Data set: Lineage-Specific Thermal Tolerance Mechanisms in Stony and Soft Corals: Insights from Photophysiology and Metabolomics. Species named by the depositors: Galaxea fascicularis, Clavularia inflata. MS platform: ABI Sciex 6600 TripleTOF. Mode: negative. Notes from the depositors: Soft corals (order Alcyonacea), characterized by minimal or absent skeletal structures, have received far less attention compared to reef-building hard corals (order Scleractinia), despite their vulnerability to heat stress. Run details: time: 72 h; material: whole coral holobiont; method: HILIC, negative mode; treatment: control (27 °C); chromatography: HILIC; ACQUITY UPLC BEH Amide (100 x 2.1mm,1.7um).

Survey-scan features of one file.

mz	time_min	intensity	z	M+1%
198.954	6.13	2.5e3	-	-
569.300	6.14	2.7e3	2	59
127.051	6.15	2.3e4	1	5
766.444	6.15	7.1e3	1	42
572.338	6.15	5.6e3	1	32
719.225	6.16	3.3e4	1	33
782.220	6.16	1.4e4	1	26
230.039	6.16	1.0e4	-	-
779.244	6.16	8.9e3	1	35
641.362	6.16	5.0e3	-	-
388.074	6.16	4.8e3	-	-
851.276	6.16	4.0e3	1	34
109.041	6.16	3.3e3	-	-
199.021	6.16	3.0e3	-	-
177.040	6.16	3.0e3	-	-
657.391	6.16	2.8e3	-	-
430.265	6.18	3.0e3	1	22
117.019	6.18	2.6e3	-	-
590.296	6.20	2.0e4	1	35
557.328	6.20	6.8e3	-	-
642.360	6.20	2.6e3	-	-
294.075	6.20	2.4e3	-	-
313.112	6.21	2.8e4	1	15
244.166	6.21	1.4e4	1	15
203.103	6.21	8.3e3	1	12
643.313	6.21	7.6e3	1	35
275.124	6.21	5.9e3	-	-
417.168	6.21	5.1e3	1	31
202.071	6.21	4.9e3	-	-
272.086	6.21	3.6e3	-	-
412.215	6.21	3.0e3	1	27
918.447	6.21	2.9e3	1	61
104.035	6.21	2.5e3	-	-
614.351	6.22	6.5e3	1	42
543.314	6.22	4.0e3	1	23
285.079	6.22	2.6e3	-	-
299.097	6.23	1.3e4	1	14
236.114	6.23	1.3e4	1	10
165.040	6.23	6.9e3	-	-
312.129	6.23	5.8e3	-	-
345.213	6.23	3.7e3	-	-
532.235	6.23	2.7e3	1	35
585.286	6.23	2.4e3	-	-
310.150	6.25	1.5e4	1	15
258.145	6.25	1.0e4	1	16
713.394	6.25	6.2e3	1	67
173.056	6.25	4.6e3	-	-
988.508	6.25	4.4e3	1	60
493.750	6.25	3.8e3	2	72
592.303	6.26	6.4e3	2	54
586.283	6.26	5.5e3	1	32
857.435	6.26	5.2e3	1	50
531.311	6.26	4.6e3	1	21
403.158	6.26	3.7e3	-	-
545.218	6.26	3.1e3	-	-
1185.617	6.26	2.9e3	1	61
600.263	6.26	2.7e3	-	-
446.150	6.27	5.0e3	1	20
643.371	6.27	3.0e3	-	-
113.035	6.27	3.0e3	-	-
373.181	6.27	2.9e3	-	-
645.334	6.27	2.4e3	-	-
131.046	6.28	7.9e3	-	-
383.104	6.28	7.3e3	1	20
599.344	6.28	4.5e3	-	-
517.296	6.28	2.8e3	-	-
575.249	6.29	7.3e3	-	-
242.079	6.29	6.2e3	-	-
316.116	6.29	5.8e3	1	11
598.319	6.29	5.5e3	-	-
613.364	6.29	5.4e3	-	-
171.006	6.29	4.9e3	-	-
415.230	6.29	3.0e3	-	-
449.214	6.30	3.1e3	1	25
362.132	6.31	5.2e3	-	-
658.339	6.31	2.4e3	-	-
473.161	6.33	2.4e4	1	22
267.011	6.33	1.8e4	1	11
341.108	6.33	1.3e4	1	13
161.045	6.33	8.3e3	1	6
601.328	6.33	5.6e3	-	-
447.189	6.33	5.6e3	-	-
443.260	6.33	5.1e3	1	42
329.182	6.33	3.8e3	-	-
377.085	6.33	3.7e3	-	-
471.290	6.33	2.5e3	-	-
372.176	6.33	2.3e3	-	-
427.108	6.33	2.3e3	-	-
600.335	6.34	8.9e3	-	-
528.313	6.34	7.5e3	1	30
644.363	6.34	3.6e3	-	-
602.346	6.34	3.2e3	1	28
616.363	6.34	2.9e3	-	-
796.411	6.34	2.5e3	-	-
529.158	6.34	2.5e3	-	-
315.203	6.34	2.4e3	-	-
128.035	6.35	1.3e4	1	6
514.298	6.35	8.9e3	1	33
556.163	6.35	6.6e3	-	-
102.056	6.35	6.1e3	-	-
168.027	6.35	5.3e3	-	-
228.037	6.35	2.3e3	1	23
214.048	6.37	1.3e4	-	-
574.247	6.37	3.4e3	-	-
433.192	6.37	3.0e3	-	-
241.012	6.38	1.0e4	-	-
542.328	6.38	7.3e3	1	41
878.410	6.38	3.1e3	1	58
179.056	6.39	2.6e4	1	10
239.077	6.39	1.4e4	1	9
903.426	6.39	6.8e3	2	76
280.103	6.40	1.8e4	1	12
487.286	6.40	5.7e3	1	27
415.230	6.40	4.7e3	-	-
648.336	6.40	3.4e3	1	42
505.242	6.41	1.0e4	1	26
856.487	6.41	5.0e3	1	51
386.240	6.41	4.7e3	-	-
599.350	6.41	4.2e3	-	-
615.344	6.41	2.5e3	-	-
287.124	6.44	9.1e3	1	18
331.115	6.44	8.1e3	1	23
353.084	6.44	5.1e3	-	-
387.225	6.44	4.7e3	1	19
774.399	6.44	4.0e3	-	-
256.094	6.44	3.3e3	-	-
430.231	6.44	2.8e3	-	-
598.319	6.44	2.7e3	-	-
501.301	6.46	3.8e3	1	22
629.359	6.46	3.7e3	1	32
457.276	6.46	3.2e3	-	-
657.355	6.47	3.9e3	1	42
372.225	6.49	2.6e4	-	-
132.030	6.49	8.2e3	-	-
588.335	6.49	5.1e3	1	24
247.093	6.49	2.9e3	-	-
711.402	6.50	9.4e3	1	38
1039.497	6.50	6.6e3	1	52
273.038	6.50	3.8e3	-	-
519.242	6.50	3.8e3	2	33
828.454	6.52	3.7e3	1	53
529.272	6.53	1.0e4	1	33
490.189	6.53	9.0e3	-	-
373.217	6.53	6.4e3	-	-
616.270	6.53	4.6e3	-	-
574.318	6.53	3.6e3	1	31
625.256	6.54	4.7e3	1	31
387.224	6.54	3.7e3	-	-
359.131	6.54	2.3e3	-	-
544.308	6.55	1.6e4	1	36
684.397	6.55	4.2e3	-	-
503.281	6.55	3.8e3	1	26
517.296	6.55	3.6e3	1	13
645.291	6.55	2.3e3	-	-
217.082	6.56	3.4e3	-	-
404.196	6.56	2.4e3	-	-
742.409	6.56	2.3e3	-	-
654.286	6.58	2.3e3	2	39
558.324	6.60	1.7e4	1	32
785.451	6.60	4.8e3	1	52
359.168	6.62	2.4e4	1	16
875.419	6.63	3.6e3	1	53
345.177	6.64	7.5e3	1	13
404.103	6.64	6.6e3	-	-
659.373	6.64	6.1e3	1	34
529.301	6.64	2.6e3	-	-
473.271	6.66	6.7e3	-	-
416.249	6.66	5.9e3	1	23
489.267	6.66	5.1e3	1	19
514.299	6.66	4.7e3	1	36
274.104	6.66	4.1e3	-	-
588.332	6.66	3.8e3	1	23
274.141	6.66	3.7e3	-	-
444.246	6.66	3.2e3	1	23
458.262	6.66	2.9e3	-	-
618.335	6.66	2.4e3	-	-
231.099	6.67	2.8e4	1	11
245.114	6.67	2.3e4	1	12
305.135	6.67	1.1e4	1	10
154.062	6.67	9.2e3	1	8
588.253	6.67	8.0e3	1	29
491.235	6.67	6.2e3	-	-
327.105	6.67	4.8e3	1	24
559.312	6.67	4.5e3	-	-
208.022	6.67	4.1e3	-	-
402.235	6.67	3.8e3	-	-
615.343	6.67	2.8e3	-	-
513.214	6.67	2.6e3	-	-
230.091	6.67	2.5e3	-	-
550.261	6.67	2.4e3	1	35
814.404	6.67	2.3e3	1	42
572.306	6.67	2.3e3	-	-
421.156	6.68	3.1e3	-	-
744.354	6.68	3.0e3	-	-
375.152	6.69	3.0e3	-	-
807.398	6.69	2.7e3	1	41
671.371	6.70	9.3e3	1	42
515.220	6.70	9.1e3	1	39
910.423	6.70	2.4e3	1	50
457.276	6.71	5.0e3	-	-
459.257	6.71	3.6e3	1	35
529.238	6.71	2.5e3	1	44
632.214	6.72	7.5e3	1	25
585.334	6.72	6.4e3	1	37
955.484	6.72	2.7e3	1	60
501.205	6.76	1.8e4	1	27
658.375	6.76	9.8e3	-	-
154.947	6.76	5.3e3	-	-
194.906	6.77	1.0e4	-	-
172.958	6.77	6.7e3	-	-
429.244	6.77	3.4e3	-	-
515.282	6.77	3.2e3	-	-
472.241	6.77	3.2e3	-	-
266.151	6.77	2.9e3	-	-
373.209	6.78	2.3e3	1	22
530.291	6.80	4.7e3	-	-
265.147	6.82	2.1e4	-	-
272.882	6.82	3.2e3	-	-
385.664	6.83	9.0e3	-	-
487.190	6.83	7.6e3	1	26
542.247	6.83	2.5e3	-	-
298.069	6.83	2.5e3	-	-
136.939	6.84	4.5e3	1	11
585.156	6.84	3.1e3	-	-
179.882	6.84	2.7e3	-	-
456.800	6.84	2.6e3	-	-
98.956	6.85	2.9e4	-	-
314.865	6.85	1.2e4	-	-
259.839	6.85	1.2e4	-	-
216.908	6.85	1.1e4	-	-
330.841	6.85	8.6e3	-	-
236.883	6.85	8.4e3	-	-
178.950	6.85	6.0e3	1	14
434.811	6.85	5.8e3	1	10
97.960	6.85	5.1e3	-	-
254.894	6.85	4.6e3	-	-
336.858	6.85	3.9e3	-	-
232.875	6.85	3.8e3	-	-
316.861	6.85	3.4e3	-	-
450.790	6.85	3.4e3	-	-
152.917	6.85	3.2e3	-	-
554.758	6.85	2.8e3	-	-
570.734	6.85	2.6e3	-	-
96.659	6.85	2.5e3	-	-
118.942	6.86	5.8e3	-	-
156.926	6.86	4.6e3	-	-
252.914	6.88	1.6e4	1	10
278.911	6.88	2.5e3	-	-
974.430	6.88	2.5e3	1	49
495.085	6.89	2.3e4	1	20
438.064	6.89	5.3e3	-	-
372.071	6.89	3.9e3	-	-
606.073	6.91	2.6e4	1	18
593.053	6.91	8.5e3	1	16
867.456	6.91	7.5e3	1	42
256.093	6.91	3.0e3	-	-
274.104	6.92	3.0e4	1	11
478.790	6.92	1.8e4	-	-
342.865	6.92	1.1e4	-	-
500.767	6.92	7.9e3	-	-
320.882	6.92	7.3e3	-	-
158.925	6.92	7.1e3	-	-
276.841	6.92	6.2e3	-	-
294.849	6.92	5.1e3	-	-
78.959	6.92	4.6e3	-	-
238.138	6.92	4.1e3	-	-
358.838	6.92	4.1e3	-	-
522.746	6.92	3.3e3	-	-
220.880	6.92	2.6e3	-	-
249.875	6.92	2.3e3	-	-
260.872	6.93	3.1e4	-	-
278.871	6.93	4.6e3	-	-
855.372	6.95	8.1e3	-	-
545.255	6.95	2.7e3	-	-
515.280	6.97	4.4e3	1	29
333.058	6.98	7.3e3	-	-
672.322	6.98	3.7e3	-	-
251.078	6.98	3.6e3	-	-
404.103	6.98	2.3e3	-	-
478.140	6.99	2.8e4	1	17
415.145	6.99	2.4e4	1	17
445.130	6.99	4.6e3	-	-
681.299	6.99	2.8e3	-	-
451.121	6.99	2.3e3	-	-
473.174	7.00	7.0e3	1	15
339.093	7.01	2.7e3	-	-
643.278	7.01	2.5e3	1	40
558.323	7.02	2.0e4	1	28
728.429	7.02	7.7e3	1	35
602.313	7.02	2.9e3	1	31
163.024	7.02	2.7e3	-	-
743.438	7.02	2.4e3	1	36
607.181	7.04	6.0e3	1	25
703.288	7.05	2.3e3	-	-
629.263	7.06	5.1e3	1	32
998.314	7.07	1.8e4	1	44
726.193	7.07	2.7e3	1	33
799.467	7.08	8.4e3	1	41
565.045	7.08	3.5e3	-	-
536.138	7.09	7.0e3	1	18
396.053	7.11	6.4e3	1	16
785.413	7.11	5.0e3	1	41
586.318	7.11	4.7e3	1	42
429.245	7.11	2.9e3	-	-
615.248	7.13	7.0e3	1	25
300.048	7.13	6.1e3	-	-
747.351	7.13	4.1e3	1	35
566.155	7.14	6.8e3	1	28
503.160	7.14	5.2e3	-	-
473.251	7.15	3.4e3	-	-
725.345	7.17	3.8e3	1	34
287.171	7.17	3.6e3	1	9
216.135	7.18	5.6e3	1	7
445.052	7.19	6.8e3	1	11
603.260	7.19	2.9e3	-	-
232.130	7.20	4.6e3	1	12
388.218	7.20	3.2e3	1	15
302.146	7.21	4.4e3	-	-
601.231	7.24	4.2e3	-	-
259.141	7.26	5.2e3	1	15
659.252	7.28	1.4e4	1	31
230.125	7.32	4.2e3	-	-
344.193	7.33	2.5e3	-	-
597.840	7.34	5.2e3	2	71
273.156	7.34	4.1e3	-	-
1196.689	7.35	3.8e3	1	68
275.087	7.35	3.5e3	1	8
503.161	7.36	2.1e4	1	23
563.181	7.36	7.3e3	1	19
539.137	7.36	6.9e3	1	19
769.316	7.36	6.7e3	1	33
530.256	7.36	5.3e3	1	27
621.096	7.36	4.4e3	1	28
274.141	7.36	4.0e3	-	-
425.127	7.36	2.8e3	-	-
743.305	7.36	2.6e3	1	67
341.108	7.37	8.9e3	1	11
161.045	7.37	3.2e3	-	-
633.303	7.39	2.3e3	1	35
831.381	7.41	6.2e3	1	46
729.290	7.42	2.5e3	1	30
699.304	7.45	8.2e3	1	28
546.287	7.48	2.6e3	1	21
1162.468	7.55	2.3e3	1	21
1162.724	7.55	2.3e3	-	-
606.791	7.65	3.4e3	2	56
635.202	7.80	3.6e3	1	21
537.137	7.83	1.8e4	1	29
553.109	7.83	6.3e3	1	23
559.117	7.83	4.7e3	1	33
336.898	7.83	2.5e3	-	-
257.078	7.84	8.5e3	2	20
272.883	7.85	3.5e3	-	-
339.903	7.88	3.2e3	-	-
539.133	7.89	2.3e3	1	18
132.982	7.93	2.8e3	-	-
238.891	7.94	1.5e4	-	-
340.835	7.94	6.8e3	-	-
400.847	7.94	6.0e3	1	10
558.612	7.97	6.2e3	2	48
1118.235	7.97	4.3e3	-	-
218.006	7.97	2.7e3	-	-
174.992	8.01	1.0e4	-	-
159.015	8.01	7.5e3	-	-
577.197	8.02	4.9e3	-	-
665.213	8.03	2.4e4	1	28
728.210	8.03	2.4e4	1	28
725.235	8.03	1.4e4	1	32
931.369	8.03	3.9e3	-	-
503.161	8.04	2.4e3	-	-
587.181	8.04	2.3e3	-	-
644.206	8.08	1.8e4	1	31
321.599	8.08	2.8e3	-	-
529.248	8.08	2.4e3	1	24
797.255	8.18	5.1e3	1	38
398.824	8.24	1.0e4	-	-
632.198	8.30	1.3e4	2	53
827.266	8.30	3.9e3	1	38
662.208	8.30	3.4e3	2	50
890.264	8.30	2.7e3	1	33
959.309	8.37	2.7e3	1	43
203.023	8.48	8.6e3	1	8
236.992	8.81	5.0e3	-	-
439.111	8.99	2.5e3	-	-
267.146	9.41	2.8e3	-	-
78.960	9.56	6.9e3	-	-
173.957	9.70	2.8e3	-	-
156.944	9.70	2.7e3	-	-
337.904	9.71	1.3e4	-	-
339.903	9.71	6.3e3	-	-
313.930	9.71	3.1e3	-	-
172.958	9.72	2.8e4	-	-
136.937	9.72	9.1e3	-	-
174.954	9.72	2.8e3	-	-
233.924	9.72	2.6e3	-	-
234.920	9.72	2.3e3	-	-
154.947	9.73	2.9e4	-	-
232.924	9.73	1.7e4	-	-
310.901	9.73	3.2e3	1	15
155.947	9.73	2.6e3	-	-
